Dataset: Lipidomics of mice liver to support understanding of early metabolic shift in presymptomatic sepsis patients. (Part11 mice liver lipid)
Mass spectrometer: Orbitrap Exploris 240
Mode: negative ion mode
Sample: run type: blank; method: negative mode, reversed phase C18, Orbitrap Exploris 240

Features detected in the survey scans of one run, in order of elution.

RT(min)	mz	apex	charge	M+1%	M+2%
21.11	806.763	5.3e4	-	-	-
21.11	406.865	4.8e4	-	-	-
21.11	730.767	4.6e4	-	-	-
21.11	914.730	4.5e4	-	-	-
21.11	536.823	4.4e4	-	-	-
21.12	300.910	5.3e4	-	-	-
21.12	458.819	4.1e4	-	-	-
21.12	468.836	4.1e4	-	-	-
21.12	509.838	4.0e4	-	-	-
21.12	629.876	3.9e4	-	-	-
21.12	708.770	3.2e4	-	-	-
21.12	1052.709	3.2e4	-	-	-
21.13	594.792	5.5e4	-	-	-
21.13	201.941	5.0e4	-	-	-
21.13	912.730	4.4e4	-	-	-
21.13	968.749	4.2e4	-	-	-
21.13	844.744	4.1e4	-	-	-
21.13	368.897	3.9e4	-	-	-
21.13	578.812	3.0e4	-	-	-
21.14	206.942	5.1e4	-	-	-
21.14	373.863	4.1e4	-	-	-
21.14	928.711	4.1e4	-	-	-
21.14	640.783	4.0e4	-	-	-
21.14	776.753	3.5e4	-	-	-
21.14	860.724	2.9e4	-	-	-
21.15	526.806	4.3e4	-	-	-
21.15	646.800	3.9e4	-	-	-
21.15	832.772	2.7e4	-	-	-
21.16	724.749	3.9e4	-	-	-
21.16	219.879	3.2e4	-	-	-
21.16	317.917	2.9e4	-	-	-
21.17	550.798	5.2e4	-	-	-
21.17	624.803	4.9e4	-	-	-
21.17	390.831	4.7e4	-	-	-
21.17	690.844	4.7e4	-	-	-
21.17	686.773	4.5e4	-	-	-
21.17	702.754	4.1e4	-	-	-
21.17	216.909	3.5e4	-	-	-
21.17	216.880	3.5e4	-	-	-
21.17	265.904	3.4e4	-	-	-
21.17	425.913	3.2e4	-	-	-
21.17	224.880	3.0e4	-	-	-
21.19	222.878	5.2e4	-	-	-
21.19	410.812	4.3e4	-	-	-
21.19	680.819	3.3e4	-	-	-
21.19	792.736	3.2e4	-	-	-
21.20	842.795	3.4e4	-	-	-
21.20	588.776	3.2e4	-	-	-
21.20	220.877	3.0e4	-	-	-
21.21	764.785	3.8e4	-	-	-
21.21	636.762	3.8e4	-	-	-
21.21	203.941	3.5e4	-	-	-
21.22	322.844	5.1e4	-	-	-
21.22	592.837	4.2e4	-	-	-
21.22	368.888	4.0e4	-	-	-
21.22	572.794	3.3e4	-	-	-
21.22	676.802	2.4e4	-	-	-
21.23	780.764	5.5e4	-	-	-
21.23	656.763	4.9e4	-	-	-
21.23	546.845	3.3e4	-	-	-
21.23	493.901	3.3e4	-	-	-
21.23	770.740	2.8e4	-	-	-
21.23	618.848	2.6e4	-	-	-
21.24	696.799	4.9e4	-	-	-
21.24	848.750	3.7e4	-	-	-
21.24	782.763	3.6e4	-	-	-
21.25	541.838	3.0e4	-	-	-
21.25	473.851	2.9e4	-	-	-
21.25	544.845	2.5e4	-	-	-
21.27	365.884	2.7e4	-	-	-
21.28	774.807	5.2e4	-	-	-
21.28	237.888	2.5e4	-	-	-
21.29	294.893	5.1e4	-	-	-
21.29	666.781	3.3e4	-	-	-
21.29	402.916	3.2e4	-	-	-
21.29	962.667	3.0e4	-	-	-
21.29	630.807	3.0e4	-	-	-
21.29	289.948	2.8e4	-	-	-
21.30	916.678	3.5e4	-	-	-
21.30	300.901	3.2e4	-	-	-
21.30	556.868	3.2e4	-	-	-
21.30	306.909	3.0e4	-	-	-
21.30	509.879	2.9e4	-	-	-
21.30	624.855	2.6e4	-	-	-
21.30	978.708	2.5e4	-	-	-
21.31	520.789	4.2e4	-	-	-
21.31	526.848	2.9e4	-	-	-
21.31	210.884	2.5e4	-	-	-
21.32	832.708	4.7e4	-	-	-
21.32	752.814	4.6e4	-	-	-
21.32	764.724	3.4e4	-	-	-
21.32	262.930	3.2e4	-	-	-
21.32	904.765	2.6e4	-	-	-
21.32	333.895	2.5e4	-	-	-
21.34	734.706	3.7e4	-	-	-
21.35	910.720	3.9e4	-	-	-
21.35	898.747	3.2e4	-	-	-
21.36	362.877	5.0e4	-	-	-
21.36	790.781	3.1e4	-	-	-
21.36	401.882	2.9e4	-	-	-
21.37	650.746	4.8e4	-	-	-
21.37	313.968	3.4e4	-	-	-
21.37	826.755	3.4e4	-	-	-
21.38	718.733	4.1e4	-	-	-
21.39	848.689	3.8e4	-	-	-
21.39	504.806	3.3e4	-	-	-
21.39	555.871	2.9e4	-	-	-
21.39	306.858	2.5e4	-	-	-
21.40	352.854	4.2e4	-	-	-
21.40	349.944	3.4e4	-	-	-
21.40	786.719	3.3e4	-	-	-
21.40	487.883	3.3e4	-	-	-
21.42	966.675	2.8e4	-	-	-
21.43	598.794	4.0e4	-	-	-
21.43	894.680	3.7e4	-	-	-
21.43	339.916	2.8e4	-	-	-
21.43	382.880	2.7e4	-	-	-
21.44	888.727	2.6e4	-	-	-
21.44	278.777	2.5e4	-	-	-
21.45	660.823	3.0e4	-	-	-
21.46	634.764	4.0e4	-	-	-
21.46	603.809	2.7e4	-	-	-
21.46	388.874	2.6e4	-	-	-
21.46	264.874	2.6e4	-	-	-
21.47	571.850	3.5e4	-	-	-
21.47	748.742	3.0e4	-	-	-
21.47	640.773	2.5e4	-	-	-
21.48	858.705	4.1e4	-	-	-
21.48	269.933	3.4e4	-	-	-
21.48	367.846	3.2e4	-	-	-
21.48	232.988	2.6e4	-	-	-
21.48	304.871	2.5e4	-	-	-
21.49	728.751	3.8e4	-	-	-
21.49	764.779	3.7e4	-	-	-
21.49	488.880	3.0e4	-	-	-
21.52	910.660	3.0e4	-	-	-
21.53	966.675	3.6e4	-	-	-
21.53	956.713	3.6e4	-	-	-
21.53	774.686	2.9e4	-	-	-
21.53	654.747	2.9e4	-	-	-
21.53	968.676	2.6e4	-	-	-
21.54	572.846	3.5e4	-	-	-
21.54	458.861	3.2e4	-	-	-
21.54	898.688	2.7e4	-	-	-
21.55	531.840	3.6e4	-	-	-
21.55	882.710	3.5e4	-	-	-
21.55	476.851	2.6e4	-	-	-
21.55	318.023	2.6e4	-	-	-
21.56	256.964	2.9e4	-	-	-
21.56	326.188	2.7e4	-	-	-
21.56	612.767	2.5e4	-	-	-
21.59	376.910	3.5e4	-	-	-
21.59	264.874	3.3e4	-	-	-
21.59	748.742	2.9e4	-	-	-
21.60	972.691	3.9e4	-	-	-
21.60	892.731	3.9e4	-	-	-
21.60	848.688	3.6e4	-	-	-
21.61	814.784	3.6e4	-	-	-
21.61	451.862	3.1e4	-	-	-
21.61	373.904	2.7e4	-	-	-
21.61	222.856	2.7e4	-	-	-
21.62	894.680	4.6e4	-	-	-
21.62	217.850	3.4e4	-	-	-
21.62	587.836	2.7e4	-	-	-
21.63	633.821	3.7e4	-	-	-
21.64	746.797	3.9e4	-	-	-
21.64	830.701	3.9e4	-	-	-
21.64	420.892	3.5e4	-	-	-
21.64	966.678	2.7e4	-	-	-
21.64	832.709	2.6e4	-	-	-
21.65	314.892	2.7e4	-	-	-
21.66	557.816	5.3e4	-	-	-
21.66	433.871	5.3e4	-	-	-
21.66	339.916	3.1e4	-	-	-
21.66	502.137	3.0e4	-	-	-
21.66	222.842	2.8e4	-	-	-
21.67	764.723	3.7e4	-	-	-
21.67	848.739	2.6e4	-	-	-
21.67	814.719	2.5e4	-	-	-
21.69	580.801	3.3e4	-	-	-
21.69	532.860	2.8e4	-	-	-
21.69	279.857	2.7e4	-	-	-
21.70	326.188	3.3e4	-	-	-
21.70	656.749	3.0e4	-	-	-
21.70	246.853	2.8e4	-	-	-
21.70	330.877	2.7e4	-	-	-
21.70	577.805	2.6e4	-	-	-
21.70	300.902	2.5e4	-	-	-
21.71	758.708	2.6e4	-	-	-
21.72	678.810	3.3e4	-	-	-
21.72	892.732	2.9e4	-	-	-
21.73	544.839	2.8e4	-	-	-
21.73	464.873	2.6e4	-	-	-
21.73	309.860	2.5e4	-	-	-
21.74	606.812	2.7e4	-	-	-
21.74	488.880	2.5e4	-	-	-
21.74	436.877	2.5e4	-	-	-
21.74	972.633	2.5e4	-	-	-
21.75	506.851	3.3e4	-	-	-
21.75	796.676	2.8e4	-	-	-
21.75	642.766	2.7e4	-	-	-
21.75	226.918	2.7e4	-	-	-
21.75	826.753	2.6e4	-	-	-
21.76	838.715	3.3e4	-	-	-
21.76	277.184	2.5e4	-	-	-
21.78	576.743	3.2e4	-	-	-
21.78	454.840	2.6e4	-	-	-
21.79	550.797	3.7e4	-	-	-
21.80	530.806	3.6e4	-	-	-
21.80	594.776	3.3e4	-	-	-
21.80	391.031	2.8e4	-	-	-
21.80	394.831	2.7e4	-	-	-
21.80	582.802	2.6e4	-	-	-
21.81	312.172	2.7e4	-	-	-
21.82	758.704	3.9e4	-	-	-
21.83	687.773	2.6e4	-	-	-
21.84	566.777	4.2e4	-	-	-
21.84	572.849	2.9e4	-	-	-
21.84	764.777	2.6e4	-	-	-
21.85	728.752	3.7e4	-	-	-
21.85	392.870	2.7e4	-	-	-
21.87	680.756	3.7e4	-	-	-
21.87	388.874	3.1e4	-	-	-
21.87	814.785	2.7e4	-	-	-
21.87	509.819	2.6e4	-	-	-
21.88	309.860	2.6e4	-	-	-
21.88	432.857	2.6e4	-	-	-
21.89	748.742	2.5e4	-	-	-
21.90	1034.662	3.6e4	-	-	-
21.91	278.880	3.0e4	-	-	-
21.91	698.732	2.7e4	-	-	-
21.92	692.777	3.2e4	-	-	-
21.92	291.200	2.8e4	-	-	-
21.92	394.832	2.7e4	-	-	-
21.92	576.742	2.5e4	-	-	-
21.94	220.986	2.6e4	-	-	-
